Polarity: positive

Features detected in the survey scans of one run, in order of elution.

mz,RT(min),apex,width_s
340.811,18.26,3.0e1,9
253.855,18.27,8.5e1,12
379.838,18.27,6.4e1,4
145.929,18.27,5.3e1,20
185.990,18.27,3.4e1,8
479.704,18.27,3.3e1,5
604.630,18.28,3.1e1,6
287.886,18.29,1.3e2,10
408.783,18.29,4.7e1,5
490.752,18.29,4.3e1,5
131.930,18.29,3.7e1,11
297.083,18.29,3.5e1,14
126.967,18.29,3.5e1,12
345.895,18.29,3.1e1,8
298.864,18.30,7.2e1,5
381.839,18.32,8.7e1,16
377.843,18.32,5.2e1,15
347.906,18.32,3.6e1,12
347.809,18.32,3.0e1,4
480.709,18.32,2.9e1,3
379.841,18.32,6.4e1,28
177.055,18.32,3.4e1,32
338.815,18.32,3.0e1,10
378.834,18.33,6.7e1,4
388.842,18.33,6.1e1,30
344.811,18.33,5.0e1,14
484.737,18.33,4.4e1,3
263.872,18.34,4.7e1,6
343.894,18.34,3.3e1,15
386.839,18.35,9.4e1,22
341.815,18.35,5.2e1,11
485.739,18.35,5.0e1,5
374.845,18.35,3.1e1,6
248.861,18.35,3.1e1,4
345.902,18.35,3.1e1,12
147.939,18.36,6.7e1,10
489.744,18.36,6.0e1,5
491.746,18.36,4.8e1,7
155.969,18.36,2.9e1,13
344.818,18.37,4.7e1,5
340.815,18.37,4.3e1,5
488.743,18.38,6.8e1,5
407.761,18.38,3.9e1,5
546.661,18.38,3.4e1,4
256.860,18.38,7.2e1,5
487.738,18.38,7.2e1,2
492.746,18.38,3.9e1,7
263.866,18.40,4.5e1,11
301.860,18.40,2.9e1,4
478.689,18.40,2.9e1,3
139.986,18.41,1.2e2,9
402.754,18.41,4.3e1,7
146.956,18.41,3.0e1,8
448.773,18.41,3.0e1,6
385.839,18.42,8.4e1,23
304.886,18.42,3.4e1,6
281.054,18.43,2.9e1,3
300.869,18.43,6.9e1,8
341.818,18.43,5.7e1,11
343.812,18.43,5.6e1,19
248.859,18.43,4.1e1,4
387.843,18.43,3.8e1,4
302.864,18.44,4.8e1,6
131.932,18.44,3.7e1,20
409.761,18.44,3.0e1,6
401.746,18.45,4.0e1,3
142.993,18.46,5.3e1,10
188.974,18.46,2.9e1,8
495.742,18.47,3.0e1,5
487.741,18.48,5.8e1,6
118.946,18.48,4.0e1,10
339.816,18.49,6.1e1,14
377.838,18.49,5.0e1,6
376.843,18.49,4.3e1,13
405.751,18.49,4.1e1,21
146.951,18.49,4.1e1,4
303.867,18.49,2.9e1,5
259.856,18.49,8.3e1,16
140.952,18.49,7.1e1,13
403.746,18.49,6.1e1,5
337.813,18.49,3.4e1,11
489.751,18.50,6.4e1,6
378.840,18.50,5.5e1,30
399.749,18.50,3.4e1,7
488.742,18.51,6.1e1,15
258.876,18.52,7.8e1,5
486.743,18.52,5.7e1,10
298.867,18.52,5.1e1,4
139.989,18.53,1.0e2,5
377.844,18.53,3.8e1,5
223.987,18.53,2.9e1,4
100.963,18.54,3.1e1,4
287.884,18.54,6.7e1,7
448.748,18.54,3.5e1,7
248.865,18.55,4.2e1,6
344.816,18.55,4.0e1,6
345.811,18.56,4.6e1,18
493.750,18.56,4.3e1,8
345.898,18.56,3.6e1,11
490.749,18.57,5.5e1,9
159.970,18.58,8.5e1,6
147.936,18.58,5.2e1,4
255.857,18.59,3.4e1,4
138.970,18.60,3.1e1,11
347.808,18.60,3.1e1,12
386.842,18.61,8.3e1,7
257.852,18.62,4.8e1,6
377.839,18.62,4.7e1,19
144.965,18.62,4.4e1,5
340.817,18.62,4.0e1,6
401.748,18.62,3.0e1,5
188.978,18.62,2.9e1,2
342.815,18.63,5.3e1,21
289.887,18.63,3.5e1,10
256.859,18.64,4.8e1,5
376.835,18.64,3.3e1,9
258.876,18.65,8.0e1,4
403.756,18.65,3.8e1,3
188.983,18.65,3.0e1,3
139.987,18.65,1.1e2,10
386.836,18.65,6.9e1,6
149.934,18.65,5.0e1,24
404.747,18.65,3.0e1,5
491.749,18.66,5.2e1,5
185.987,18.66,3.4e1,25
248.861,18.66,3.2e1,6
483.736,18.66,3.2e1,6
337.821,18.66,3.0e1,4
297.082,18.68,6.6e1,24
263.863,18.68,3.7e1,6
338.820,18.70,3.0e1,5
112.957,18.70,3.0e1,7
261.854,18.71,3.1e1,7
149.024,18.71,3.0e1,5
341.818,18.72,5.4e1,7
339.813,18.72,5.4e1,8
399.752,18.72,3.3e1,4
343.814,18.73,6.2e1,26
383.835,18.74,6.9e1,4
161.971,18.74,4.2e1,17
147.941,18.75,7.7e1,4
177.056,18.75,2.9e1,9
337.811,18.75,2.9e1,5
485.746,18.76,5.1e1,4
140.951,18.76,4.7e1,5
287.886,18.76,3.1e1,5
304.867,18.76,2.9e1,6
487.751,18.77,5.6e1,3
340.813,18.78,4.3e1,7
386.841,18.80,6.8e1,6
185.990,18.82,3.5e1,7
281.054,18.82,4.8e1,9
159.967,18.83,6.5e1,22
379.840,18.83,4.1e1,4
404.746,18.83,3.1e1,9
345.812,18.84,4.5e1,3
257.854,18.85,3.9e1,11
253.856,18.85,3.3e1,7
188.978,18.85,2.9e1,5
161.970,18.86,5.3e1,12
342.814,18.86,5.2e1,19
258.878,18.86,5.2e1,6
490.740,18.86,4.6e1,9
125.965,18.87,4.6e1,12
489.755,18.87,4.5e1,4
103.962,18.87,3.3e1,4
118.945,18.87,4.5e1,19
388.845,18.89,3.6e1,8
402.759,18.89,2.9e1,4
297.084,18.90,6.6e1,15
344.809,18.90,4.6e1,25
381.838,18.90,4.2e1,14
407.745,18.90,3.3e1,9
140.956,18.93,4.3e1,10
161.968,18.95,4.2e1,4
140.953,18.96,4.8e1,21
188.976,18.96,2.9e1,5
491.752,18.97,4.3e1,5
377.841,18.97,3.0e1,5
339.814,18.98,6.0e1,17
489.739,18.98,4.4e1,4
259.853,18.98,3.3e1,10
139.964,18.98,7.4e1,19
385.837,18.98,5.2e1,6
405.753,18.98,3.4e1,4
379.844,18.99,3.5e1,2
340.814,19.01,4.2e1,35
149.934,19.02,3.9e1,4
388.838,19.02,3.3e1,9
338.816,19.02,3.2e1,7
100.963,19.02,3.1e1,4
341.817,19.03,6.0e1,5
188.975,19.03,3.0e1,3
281.051,19.04,5.7e1,17
146.956,19.04,3.9e1,10
337.814,19.04,2.9e1,5
347.809,19.04,3.3e1,16
177.054,19.05,3.2e1,24
344.815,19.06,4.5e1,4
379.844,19.06,3.1e1,4
